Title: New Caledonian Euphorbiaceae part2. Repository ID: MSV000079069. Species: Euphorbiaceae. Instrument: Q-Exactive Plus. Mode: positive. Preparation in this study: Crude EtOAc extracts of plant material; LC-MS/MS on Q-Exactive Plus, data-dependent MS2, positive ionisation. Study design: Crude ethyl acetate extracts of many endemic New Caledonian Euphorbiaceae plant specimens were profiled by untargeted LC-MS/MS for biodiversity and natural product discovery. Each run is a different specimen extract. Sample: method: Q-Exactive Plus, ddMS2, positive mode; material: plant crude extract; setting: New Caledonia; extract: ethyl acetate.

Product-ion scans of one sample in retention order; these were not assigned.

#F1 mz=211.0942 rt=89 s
211.0939:100 187.9153:19 205.9281:11 152.1068:8 137.0598:5 188.9247:4 90.9476:3 61.0112:2 134.9020:2 66.9110:2

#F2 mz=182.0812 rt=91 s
136.0757:100 164.0704:95 182.0811:90 108.0810:45 125.0598:37 154.0861:35 126.0550:31 126.0914:25 81.0704:24 155.9745:19 159.0065:17 84.9601:15 113.9638:14 79.0548:14 177.9566:10 97.0652:9 109.0653:9 95.0495:8 67.0547:8 123.0441:7 158.9535:7 102.9484:6 137.9645:6 132.9590:6 98.0967:5 165.0739:5 114.9484:5

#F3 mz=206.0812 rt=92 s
178.0862:100 206.0810:42 150.0911:23 95.0494:10 67.0548:9 108.0810:7 179.0897:7 110.0603:6

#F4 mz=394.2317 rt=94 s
394.2313:100 266.1834:30

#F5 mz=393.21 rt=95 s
393.2091:100 149.0231:12 150.0267:10 266.1838:8 113.0661:1 107.9199:1 257.9897:1

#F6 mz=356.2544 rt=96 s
114.0915:100 208.1331:17 227.1752:12 85.0653:11 131.1178:11 113.0599:9 96.0811:7 244.2019:5 190.1227:5

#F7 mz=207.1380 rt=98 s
95.0859:100 123.0806:70 149.0961:63 207.1380:32 189.1274:28 161.1324:26 119.0857:26 107.0858:22 147.1169:20 121.1014:20 67.0548:15 165.1274:14 105.0702:14 184.9695:11 85.0653:11 133.1012:9 147.0807:8 137.0960:8 93.0705:8 123.1166:7 171.1169:6 109.0649:6 109.1015:5 83.0497:5 174.1041:5 69.0706:5 96.0893:5 131.0857:4

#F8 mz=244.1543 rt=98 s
114.0916:100 85.0653:74 113.0600:45 132.1020:17

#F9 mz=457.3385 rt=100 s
114.0916:100 227.1753:41 228.1594:18 340.2597:15 244.2019:15 439.3280:14 131.1180:11 96.0811:10 357.2852:10 327.2271:8 209.1649:8 440.3110:8 226.1921:5 341.2397:5

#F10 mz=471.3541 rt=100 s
114.0915:100 228.1592:79 358.2697:54 227.1752:52 209.1647:48 245.1857:47 471.3536:40 341.2424:36 453.3434:33 322.2486:30 340.2593:23 96.0811:23 132.1018:13 63.9522:11 113.1075:10 226.1918:9 454.3312:9 229.1629:6 359.2719:5 435.3298:5 342.2457:5 246.1888:4 69.0705:4

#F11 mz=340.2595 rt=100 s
209.1649:100 114.0916:90 96.0812:79 340.2593:66 227.1753:53 113.1076:36 322.2485:27 69.0704:15 226.1915:12 228.1596:9 115.0760:6 97.0651:5 210.1685:4

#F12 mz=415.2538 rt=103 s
89.0601:100 133.0862:17

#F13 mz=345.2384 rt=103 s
114.0915:100 228.1591:60 327.2275:21 132.1019:15 245.1857:14 227.1756:9 137.0596:6 96.0811:6 115.0756:4

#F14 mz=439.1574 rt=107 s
439.1569:100 307.1147:13 270.0758:3 376.7627:3 233.2017:2 66.9370:2 389.1429:2 125.9247:2 162.0542:2 419.6860:2 100.9695:2 137.9187:2 79.9178:2

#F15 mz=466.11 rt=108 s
303.0497:100 304.0530:30 85.0289:13 97.0288:5

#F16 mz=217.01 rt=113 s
157.0110:100 115.0950:31 114.0916:28 61.0114:13 139.0002:6

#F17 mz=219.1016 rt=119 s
189.0909:100 174.0675:48 201.0908:41 219.1015:34 131.0855:29 159.0803:26 159.0068:25 157.0648:19 141.0698:18 157.0110:16 129.0700:15 175.0753:13 134.9561:13 169.0646:12 192.9620:11 186.0672:10 150.9511:10 158.0720:8 61.0114:7 190.0945:6 191.1061:6 170.0718:5 152.9667:5 188.0826:4

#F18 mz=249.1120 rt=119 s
249.1120:100 159.0803:75 187.0753:51 204.0781:36 131.0856:35 189.0908:27 231.1016:25 161.0958:23 129.0698:20 171.0801:17 157.0650:14 188.9244:14 216.0785:13 143.0856:10 199.0753:9 169.0762:8 173.0600:8 221.1168:7 219.1014:7 170.0726:7 128.0619:7 145.0652:6 133.0649:6 205.0852:6 203.0701:6 144.0566:6 175.0750:6 174.0674:5

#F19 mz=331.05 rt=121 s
299.0186:100 316.0215:50 137.0598:23 151.0754:22 227.1065:15 271.0236:15 300.0226:9 255.1007:9 189.0911:8 253.1218:8 163.0753:7 195.0806:7 285.1103:6 253.0861:6 119.0494:5 161.0595:5 221.0962:5 221.0602:4 225.0914:4

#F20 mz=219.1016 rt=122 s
189.0910:100 174.0675:51 201.0910:39 219.1014:35 131.0856:30 159.0806:27 190.0943:25 157.0648:20 141.0698:19 175.0731:16 129.0700:15 169.0646:14 186.0676:13 202.0944:11 158.0722:9 160.0838:7 170.0713:7 132.0890:6 191.1082:5 192.9623:4

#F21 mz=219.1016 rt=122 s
189.0910:100 174.0676:51 201.0909:39 219.1015:39 159.0805:29 131.0856:26 157.0648:20 141.0698:16 129.0700:15 186.0676:15 169.0645:14 175.0754:13 158.0728:8 190.0942:7 191.1068:6 170.0725:6 159.0063:5

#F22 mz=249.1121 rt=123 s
249.1119:100 159.0804:77 187.0753:55 204.0779:36 131.0856:32 189.0910:29 129.0701:25 161.0961:21 231.1014:21 171.0802:20 157.0646:14 216.0779:11 143.0861:8 173.0597:8 199.0754:8 145.0648:8 170.0726:7 221.1165:7 203.0706:7 188.9249:6 198.0675:6 169.0757:6 205.0845:6 105.0338:6 218.0935:6 128.0621:5 175.0752:5 188.0817:5

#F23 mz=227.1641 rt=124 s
121.1014:100 151.1118:44 107.0859:41 191.1426:29 109.1013:29 173.1325:27 133.1014:23 149.1324:22 95.0860:19 137.0962:18 95.0495:17 163.1479:14 125.0959:14 135.1169:12 167.0041:11 153.0904:11 81.0704:11 57.0342:11 135.0803:11 93.0702:11 139.1116:10 147.1167:10 69.0340:10 69.0704:10 111.0807:10 71.0496:10 83.0494:9 109.0650:8

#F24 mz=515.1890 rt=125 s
515.1880:100 350.7683:4 61.9999:4 92.9275:3

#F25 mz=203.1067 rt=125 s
203.1066:100 171.0804:51 175.0754:35 143.0855:35 84.9601:22 174.0675:15 162.0677:15 188.0835:14 64.0616:13 128.0620:12 161.0597:6 162.9737:6 180.9840:5 143.0490:5 137.0597:4 176.0793:4 160.0518:2 64.0581:2 115.0545:2

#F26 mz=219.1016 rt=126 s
189.0910:100 174.0675:48 219.1015:40 201.0910:39 131.0856:28 159.0804:27 157.0648:21 141.0700:16 129.0700:15 169.0647:13 186.0676:13 175.0749:12 158.0726:7 170.0727:6 190.0943:6 191.1063:6

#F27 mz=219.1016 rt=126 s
189.0909:100 174.0675:54 201.0909:40 219.1014:39 131.0856:29 159.0805:28 190.0943:24 141.0698:19 157.0648:19 129.0700:19 175.0738:18 169.0646:14 186.0675:12 202.0944:10 158.0722:8 170.0713:7 160.0838:6 132.0889:5 191.1078:5 203.1074:5 187.0722:4 142.0731:4

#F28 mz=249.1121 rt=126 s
249.1120:100 159.0804:72 187.0752:56 204.0781:38 131.0856:34 189.0909:29 161.0958:23 231.1014:21 129.0700:20 171.0803:16 157.0647:15 216.0782:14 143.0855:11 170.0725:10 145.0650:9 199.0747:9 221.1171:8 144.0573:6 188.9251:6 169.0760:6 105.0338:6 128.0620:6 205.0852:6 133.0649:6 218.0938:5 173.0598:5 198.0676:5 175.0751:5

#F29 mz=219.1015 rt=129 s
189.0910:100 174.0675:54 201.0910:38 219.1015:36 131.0856:30 159.0805:28 190.0943:26 157.0648:20 141.0699:19 175.0728:18 129.0700:17 169.0645:14 186.0675:13 202.0943:11 158.0722:9 170.0715:8 160.0837:7 132.0890:6 191.1080:5 187.0719:4 161.0962:4

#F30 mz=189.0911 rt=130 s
189.0911:100 174.0676:41 129.0701:22 157.0648:20 158.0728:5 131.0855:4 161.0960:4 144.9471:2 175.0709:2 143.0855:2

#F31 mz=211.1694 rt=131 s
109.1015:100 135.1170:75 95.0860:34 133.1014:20 119.0858:20 107.0859:18 175.1482:18 137.0962:17 81.0704:15 69.0706:14 151.1482:13 123.0808:12 109.0652:12 193.1589:11 151.1118:11 123.1171:11 121.1015:10 83.0861:10 83.0497:10 93.0703:7 69.0342:7 67.0549:7 55.0550:6 110.1049:6 136.1203:5 149.1325:5 105.0702:5 99.0808:4

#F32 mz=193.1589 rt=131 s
135.1170:100 193.1589:89 109.1015:77 175.1481:54 119.0858:53 95.0860:48 133.1013:46 107.0858:36 137.0962:34 121.1014:32 123.0808:29 83.0497:26 81.0704:23 149.1329:21 69.0705:20 109.0651:17 83.0861:16 151.1116:14 69.0342:14 105.0703:13 93.0704:13 123.1170:12 55.0551:11 151.1479:10 111.0808:10 67.0548:7 138.1037:5 97.1014:4

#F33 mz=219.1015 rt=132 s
189.0910:100 174.0675:45 219.1015:40 201.0909:36 159.0804:28 131.0856:27 157.0648:18 141.0699:17 129.0701:13 169.0647:13 186.0676:12 175.0752:11 158.0727:7 190.0943:7 191.1065:6 170.0725:5 159.0063:5

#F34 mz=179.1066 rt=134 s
179.1067:100 133.1013:57 107.0859:32 161.0961:28 93.0704:13 134.9562:11 105.0702:9 121.0650:6 119.0858:5 91.0547:4 135.1169:4 150.9511:4 109.1015:3 137.0597:3 174.9850:3 151.1117:3 134.1043:3 123.1168:2 95.0498:2 61.0113:2 137.0960:2

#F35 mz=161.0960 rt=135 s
133.1012:100 105.0702:44 161.0960:39 91.0547:10 131.0856:5 119.0857:5 134.1046:5

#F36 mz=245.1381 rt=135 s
97.1016:100 125.0962:90 133.1014:41 83.0860:32 107.0859:23 55.0550:21 57.0342:20 161.0959:20 189.1120:19 185.9647:18 67.0549:14 167.9540:12 81.0703:11 185.0065:11 79.0548:10 166.9955:10 171.1017:9 135.0804:9 69.0341:8 245.1378:7 69.0704:6 93.0702:6 105.0701:6

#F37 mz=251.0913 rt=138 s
69.0341:100 105.0338:74 83.0497:39 123.0442:20 85.0289:15 111.0443:14 79.0547:9 71.0497:9 129.0547:8 55.0550:5 71.0134:5

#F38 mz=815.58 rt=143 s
815.5815:100 64.1415:4

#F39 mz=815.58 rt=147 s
815.5805:100 613.4456:1 662.3613:1 207.1826:1 269.0947:1 318.0105:1 135.1045:1 124.1357:1 137.9174:1

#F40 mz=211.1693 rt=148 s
109.1014:100 135.1168:74 95.0859:44 137.0963:26 107.0857:25 119.0857:24 175.1484:24 69.0705:21 133.1010:21 123.0804:20 81.0706:18 83.0859:17 121.1013:16 83.0495:15 123.1167:14 151.1115:14 151.1482:12 193.1586:11 109.0651:11 188.9254:11 205.9277:11 55.0548:10 187.9166:10 111.0803:10 170.9155:6 95.0494:5 67.0548:5 105.0702:5

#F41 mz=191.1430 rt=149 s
191.1430:100 147.1168:21 121.0650:13 69.0705:10 173.1324:7 149.1324:7 107.0859:6 150.9513:5 135.0806:5 121.1015:5 61.0113:5 149.0959:4 133.1012:4 105.9633:4 146.9460:4 93.0702:3 131.0854:3 145.1012:3 95.0859:1 161.0959:1 135.1171:1 79.0217:1 105.0699:1 119.0858:1 62.0192:1 97.0652:1 123.0804:1 55.0186:1

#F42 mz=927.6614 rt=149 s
927.6614:100

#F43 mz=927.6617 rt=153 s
927.6607:100

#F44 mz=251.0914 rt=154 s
69.0341:100 105.0337:77 83.0496:41 123.0442:21 111.0443:17 85.0288:14 71.0497:10 129.0546:9 79.0548:8 55.0549:6 71.0133:5

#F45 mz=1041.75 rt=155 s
1041.7476:100 1040.7451:84

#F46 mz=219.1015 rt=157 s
189.0909:100 174.0674:48 201.0908:45 219.1014:44 131.0855:31 159.0806:27 159.0065:25 191.1427:22 141.0699:21 157.0647:19 134.9562:17 192.9618:16 186.0676:16 129.0699:15 169.0646:15 157.0110:13 175.0751:11 61.0114:10 150.9508:10 190.0940:8 158.0723:7 191.1063:7 152.9667:7 135.0806:6 163.0759:5 105.0699:5

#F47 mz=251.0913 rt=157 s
69.0340:100 105.0337:69 83.0496:42 123.0441:25 85.0289:17 111.0441:13 79.0547:11 71.0497:9 129.0542:9 55.0548:6 81.0339:6 71.0132:5 95.0496:4

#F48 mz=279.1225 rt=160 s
223.0598:100 149.0596:84 195.0651:70 149.0232:49 57.0705:37 261.1116:34 177.0548:24 61.0112:18 193.0489:17 215.1067:15 175.1117:12 151.0754:10 173.0964:10 81.0704:9 243.1013:9 279.1218:7 187.1115:5 205.0492:4 62.0191:4

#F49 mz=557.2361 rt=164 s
557.2349:100 114.0917:16 347.0721:5 349.0868:4 147.0443:2 58.0253:2 104.9258:2

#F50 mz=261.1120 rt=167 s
201.0907:100 219.1013:59 189.0907:46 186.0672:12 141.0699:11 169.0646:10 159.0803:10 261.1085:8 174.0675:7 202.0938:7 170.0720:6 131.0854:5 157.0644:5 191.1065:4 220.1050:4

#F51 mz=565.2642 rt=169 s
177.0544:100 145.0284:18 114.0915:15 178.0578:12 228.1591:4
